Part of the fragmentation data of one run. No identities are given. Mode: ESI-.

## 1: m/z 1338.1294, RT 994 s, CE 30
ms2 <- data.frame(MZ = c(175.9602, 281.2155, 281.2487, 282.2514, 321.8692, 446.3041, 464.3150, 728.5594, 729.5612),
  y = c(1, 2, 100, 6, 1, 2, 8, 35, 6))

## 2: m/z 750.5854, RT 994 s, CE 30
ms2 <- data.frame(MZ = c(141.0172, 270.7152, 290.2397, 396.6598),
  y = c(100, 13, 10, 13))

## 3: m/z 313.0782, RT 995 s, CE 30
ms2 <- data.frame(MZ = c(59.0137, 74.9909, 91.0219, 297.0487),
  y = c(7, 4, 100, 6))

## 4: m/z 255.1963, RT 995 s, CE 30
ms2 <- data.frame(MZ = c(57.0346, 255.1971),
  y = c(8, 100))

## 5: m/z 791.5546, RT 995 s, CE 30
ms2 <- data.frame(MZ = c(140.0123, 281.2487, 282.2518, 464.3101, 603.0764, 658.2057, 706.4813, 728.5607),
  y = c(20, 100, 6, 9, 6, 6, 6, 22))

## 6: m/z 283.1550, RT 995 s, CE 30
ms2 <- data.frame(MZ = c(239.2010, 283.1590),
  y = c(100, 66))

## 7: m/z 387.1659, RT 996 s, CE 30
ms2 <- data.frame(MZ = c(59.0138, 184.0131, 364.9636),
  y = c(100, 18, 18))

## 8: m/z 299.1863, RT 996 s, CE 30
ms2 <- data.frame(MZ = c(59.0138, 87.0087, 217.0037, 299.1906),
  y = c(100, 43, 58, 61))

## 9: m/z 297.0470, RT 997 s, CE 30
ms2 <- data.frame(MZ = c(253.1845),
  y = c(100))

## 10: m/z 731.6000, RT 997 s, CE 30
ms2 <- data.frame(MZ = c(121.0300, 122.0334, 140.0123, 244.2940, 268.8374, 281.2099, 281.2486, 282.2517, 283.2551, 284.2594, 316.1145, 448.3102, 465.3190, 466.3254, 467.3225, 609.5665),
  y = c(10, 3, 5, 2, 2, 3, 52, 100, 67, 18, 3, 4, 5, 5, 7, 5))

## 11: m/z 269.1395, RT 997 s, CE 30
ms2 <- data.frame(MZ = c(59.0140, 72.9929, 80.8721, 155.0858, 232.0497),
  y = c(88, 100, 84, 90, 75))

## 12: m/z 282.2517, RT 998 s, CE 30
ms2 <- data.frame(MZ = c(64.0891, 89.2644, 282.2521),
  y = c(6, 6, 100))

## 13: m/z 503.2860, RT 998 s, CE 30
ms2 <- data.frame(MZ = c(59.0140, 166.5704, 170.1433, 172.9701, 242.6824),
  y = c(100, 63, 50, 48, 54))

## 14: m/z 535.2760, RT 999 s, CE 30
ms2 <- data.frame(MZ = c(59.0139, 61.9888, 99.0455, 133.0717, 134.1689),
  y = c(95, 100, 79, 70, 73))

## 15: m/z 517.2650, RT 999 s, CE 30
ms2 <- data.frame(MZ = c(58.0493, 59.0138, 61.9882, 74.9310, 113.0606, 125.0967, 208.8914),
  y = c(45, 100, 53, 47, 69, 51, 49))

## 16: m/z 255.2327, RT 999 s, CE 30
ms2 <- data.frame(MZ = c(87.0086, 255.2325),
  y = c(1, 100))

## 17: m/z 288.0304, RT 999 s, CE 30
ms2 <- data.frame(MZ = c(57.0347, 59.0138, 185.9629, 203.9730, 227.9737, 228.0059, 228.9805, 288.0305),
  y = c(1, 100, 5, 11, 15, 2, 5, 1))

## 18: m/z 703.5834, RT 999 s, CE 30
ms2 <- data.frame(MZ = c(75.6296, 160.2700, 185.9860, 255.2310, 643.5974),
  y = c(21, 20, 20, 30, 100))

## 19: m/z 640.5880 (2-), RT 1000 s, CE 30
ms2 <- data.frame(MZ = c(241.2173, 253.2175, 270.2433, 294.2443, 302.2701, 309.3163, 337.3117, 354.3375, 355.3215, 356.3246, 380.3548, 396.3482, 398.3636, 399.3698, 410.3644, 411.3660, 604.5656, 608.5633, 610.5795, 622.5782, 640.5886),
  y = c(2, 4, 2, 1, 1, 3, 1, 4, 18, 1, 2, 1, 11, 1, 8, 1, 1, 1, 1, 2, 100))

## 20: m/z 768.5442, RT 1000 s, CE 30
ms2 <- data.frame(MZ = c(100.9340, 127.0016, 127.0403, 143.0237, 158.9752, 160.1365, 199.9195, 232.1823, 237.9509, 264.7804, 305.2492, 306.2509, 307.2643, 460.3215, 478.3299),
  y = c(17, 9, 7, 6, 9, 5, 5, 6, 5, 6, 10, 7, 100, 5, 11))

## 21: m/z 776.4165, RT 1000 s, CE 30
ms2 <- data.frame(MZ = c(86.1014, 87.3422, 118.5680),
  y = c(100, 95, 92))

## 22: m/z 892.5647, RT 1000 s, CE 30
ms2 <- data.frame(MZ = c(104.1353, 178.1553, 281.2487, 282.2504, 305.9381, 446.3051, 464.3136, 728.5610, 833.9254),
  y = c(4, 5, 100, 5, 4, 5, 7, 43, 5))

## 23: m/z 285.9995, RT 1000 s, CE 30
ms2 <- data.frame(MZ = c(59.0138, 70.7829, 145.5107, 246.6974),
  y = c(100, 16, 16, 17))

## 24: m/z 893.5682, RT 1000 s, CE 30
ms2 <- data.frame(MZ = c(168.0435, 281.2489, 282.2530, 316.3187, 427.2250, 729.5642, 819.6495),
  y = c(39, 100, 55, 21, 21, 69, 40))

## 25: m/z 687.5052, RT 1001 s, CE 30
ms2 <- data.frame(MZ = c(88.7615, 130.2107, 158.9757, 204.5798, 641.5931),
  y = c(49, 44, 53, 47, 100))

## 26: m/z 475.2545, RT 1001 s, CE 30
ms2 <- data.frame(MZ = c(59.0140, 69.0068, 356.1646, 433.0114),
  y = c(100, 37, 39, 47))

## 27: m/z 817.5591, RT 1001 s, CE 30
ms2 <- data.frame(MZ = c(152.9965, 183.0379, 281.2485, 283.2647, 757.5297, 817.5616),
  y = c(12, 9, 47, 100, 10, 15))

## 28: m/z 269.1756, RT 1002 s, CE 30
ms2 <- data.frame(MZ = c(124.1206, 269.1767),
  y = c(50, 100))

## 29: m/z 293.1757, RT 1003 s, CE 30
ms2 <- data.frame(MZ = c(68.9070, 193.1607, 249.1841, 293.1778),
  y = c(35, 100, 46, 59))

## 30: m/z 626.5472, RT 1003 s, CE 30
ms2 <- data.frame(MZ = c(446.3932, 610.6526),
  y = c(100, 78))

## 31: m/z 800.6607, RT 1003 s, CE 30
ms2 <- data.frame(MZ = c(89.0243, 93.0684, 97.0660, 100.9336, 101.9342, 158.9753, 159.0667, 159.9768, 168.0436, 253.2078, 309.2832, 529.3578),
  y = c(3, 3, 4, 100, 3, 67, 6, 3, 5, 3, 4, 3))

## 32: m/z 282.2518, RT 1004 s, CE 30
ms2 <- data.frame(MZ = c(68.9973, 100.8925, 201.0270, 211.7724, 282.2522),
  y = c(7, 7, 10, 7, 100))

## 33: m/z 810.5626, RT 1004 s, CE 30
ms2 <- data.frame(MZ = c(179.0013, 281.2489, 295.2659, 728.5615),
  y = c(9, 100, 7, 20))

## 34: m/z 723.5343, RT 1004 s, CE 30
ms2 <- data.frame(MZ = c(97.0660, 100.9334, 158.9756, 423.2820),
  y = c(10, 100, 67, 8))

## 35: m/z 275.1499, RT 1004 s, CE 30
ms2 <- data.frame(MZ = c(54.9885, 59.0139, 87.0089, 99.0453, 275.1520),
  y = c(32, 100, 45, 40, 83))

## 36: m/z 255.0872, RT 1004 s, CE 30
ms2 <- data.frame(MZ = c(64.9417),
  y = c(100))

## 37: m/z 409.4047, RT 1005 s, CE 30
ms2 <- data.frame(MZ = c(102.0786, 342.2555, 402.2513, 409.4059),
  y = c(29, 29, 31, 100))

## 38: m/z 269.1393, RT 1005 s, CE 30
ms2 <- data.frame(MZ = c(87.9322, 269.1415),
  y = c(78, 100))

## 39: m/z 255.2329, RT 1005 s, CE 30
ms2 <- data.frame(MZ = c(87.0086, 255.2325),
  y = c(1, 100))

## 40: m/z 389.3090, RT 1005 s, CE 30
ms2 <- data.frame(MZ = c(59.0138, 86.1319, 87.0086, 113.0608),
  y = c(100, 3, 5, 3))

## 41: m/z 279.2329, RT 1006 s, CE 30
ms2 <- data.frame(MZ = c(59.0140, 77.9516, 83.1149, 97.0330, 279.2332),
  y = c(11, 8, 9, 9, 100))

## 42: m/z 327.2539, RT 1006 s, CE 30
ms2 <- data.frame(MZ = c(56.9223, 59.0139, 169.2112, 327.2564),
  y = c(17, 51, 16, 100))

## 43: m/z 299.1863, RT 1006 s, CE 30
ms2 <- data.frame(MZ = c(59.0139, 87.0086, 217.0048, 281.2152, 299.1902),
  y = c(64, 66, 53, 37, 100))

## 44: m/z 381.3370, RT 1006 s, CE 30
ms2 <- data.frame(MZ = c(111.9475, 223.0711, 291.8566, 381.3366),
  y = c(20, 19, 20, 100))

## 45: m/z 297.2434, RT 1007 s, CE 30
ms2 <- data.frame(MZ = c(87.0085, 297.2433),
  y = c(7, 100))

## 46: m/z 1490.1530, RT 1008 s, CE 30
ms2 <- data.frame(MZ = c(267.2333, 268.2365, 281.2483, 282.2530, 283.2651, 284.2658, 295.2640, 296.2677, 311.2969, 312.2974, 466.5577, 671.1392, 730.5727, 731.5760, 758.5627, 759.5742, 917.5786),
  y = c(100, 24, 89, 18, 18, 9, 81, 20, 23, 11, 8, 8, 17, 17, 37, 35, 10))

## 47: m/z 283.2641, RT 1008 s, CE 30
ms2 <- data.frame(MZ = c(239.2020, 283.2641),
  y = c(1, 100))

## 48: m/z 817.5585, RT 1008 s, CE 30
ms2 <- data.frame(MZ = c(101.1186, 134.9072, 281.2494, 283.2650, 817.5679),
  y = c(26, 24, 48, 100, 29))

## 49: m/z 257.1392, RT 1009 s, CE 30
ms2 <- data.frame(MZ = c(57.0346, 59.0142, 87.0089, 97.0656, 127.0772, 153.0921, 155.0711, 197.0810, 257.1412),
  y = c(28, 35, 81, 28, 32, 42, 38, 29, 100))

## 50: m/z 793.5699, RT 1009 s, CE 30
ms2 <- data.frame(MZ = c(281.2487, 282.2520, 356.7923, 730.5786, 747.7950),
  y = c(100, 7, 6, 30, 6))

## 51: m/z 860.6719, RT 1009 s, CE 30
ms2 <- data.frame(MZ = c(168.0433, 202.1438, 697.7629, 801.6517),
  y = c(40, 17, 18, 100))

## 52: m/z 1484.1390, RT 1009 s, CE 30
ms2 <- data.frame(MZ = c(234.8788, 270.0414, 281.2116, 281.2485, 282.2525, 291.6805, 448.3145, 466.3302, 526.0364, 730.5756, 731.5750, 1484.1272),
  y = c(2, 3, 2, 100, 6, 2, 5, 7, 2, 42, 4, 5))

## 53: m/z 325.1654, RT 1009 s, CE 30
ms2 <- data.frame(MZ = c(131.9322, 137.1656, 152.0193, 281.2126),
  y = c(75, 80, 79, 100))

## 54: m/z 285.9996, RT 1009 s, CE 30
ms2 <- data.frame(MZ = c(59.0138, 87.9856, 114.1002, 196.9567),
  y = c(100, 17, 16, 16))

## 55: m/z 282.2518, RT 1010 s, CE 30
ms2 <- data.frame(MZ = c(51.0074, 60.0758, 85.4364, 99.8445, 193.4817, 282.2513),
  y = c(7, 7, 7, 10, 8, 100))

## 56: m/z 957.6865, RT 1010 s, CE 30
ms2 <- data.frame(MZ = c(141.0168, 168.0434, 274.9027, 281.2497, 801.6467, 802.6479),
  y = c(100, 10, 4, 4, 42, 9))

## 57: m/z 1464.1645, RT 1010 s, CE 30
ms2 <- data.frame(MZ = c(228.8201, 281.2495, 282.2504, 283.2550, 298.3740, 306.0655, 411.8832, 597.5309, 627.4147, 731.5834, 732.5892, 733.5886, 828.4863),
  y = c(12, 100, 74, 25, 12, 12, 12, 12, 13, 23, 31, 16, 12))

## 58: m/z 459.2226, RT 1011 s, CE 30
ms2 <- data.frame(MZ = c(59.0139, 68.9687, 84.1024, 399.2443, 459.2272),
  y = c(100, 18, 17, 23, 39))

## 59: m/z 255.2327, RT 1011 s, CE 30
ms2 <- data.frame(MZ = c(87.0090, 255.2325),
  y = c(1, 100))

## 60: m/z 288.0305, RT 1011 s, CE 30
ms2 <- data.frame(MZ = c(59.0138, 185.9628, 203.9730, 227.9735, 228.9806, 245.3064),
  y = c(100, 4, 13, 16, 5, 1))

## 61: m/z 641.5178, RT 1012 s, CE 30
ms2 <- data.frame(MZ = c(94.9970, 173.0257, 421.3770),
  y = c(100, 68, 36))

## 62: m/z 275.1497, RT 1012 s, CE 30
ms2 <- data.frame(MZ = c(57.0344, 59.0139, 87.0089, 142.1155, 163.0217, 275.1521),
  y = c(48, 85, 32, 32, 30, 100))

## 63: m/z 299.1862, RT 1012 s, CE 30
ms2 <- data.frame(MZ = c(59.0139, 69.9509, 87.0090, 153.1265, 217.0033, 217.9651, 299.1896),
  y = c(100, 27, 36, 30, 77, 26, 80))

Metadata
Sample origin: Caenorhabditis elegans
MS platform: Thermo Orbitrap ID-X Tribrid
Sample: method: negative mode lipidomics, C18; time: day 1 adult; medium: NGM plates with OP50, 51 mM NaCl; genotype: osm-8(dr170) mutant; material: whole worms (day 1 adults); chromatography: Reversed phase; Thermo Accucore Vanquish C18+ UHPLC (100 x 2.1mm, 1.5um)
Project: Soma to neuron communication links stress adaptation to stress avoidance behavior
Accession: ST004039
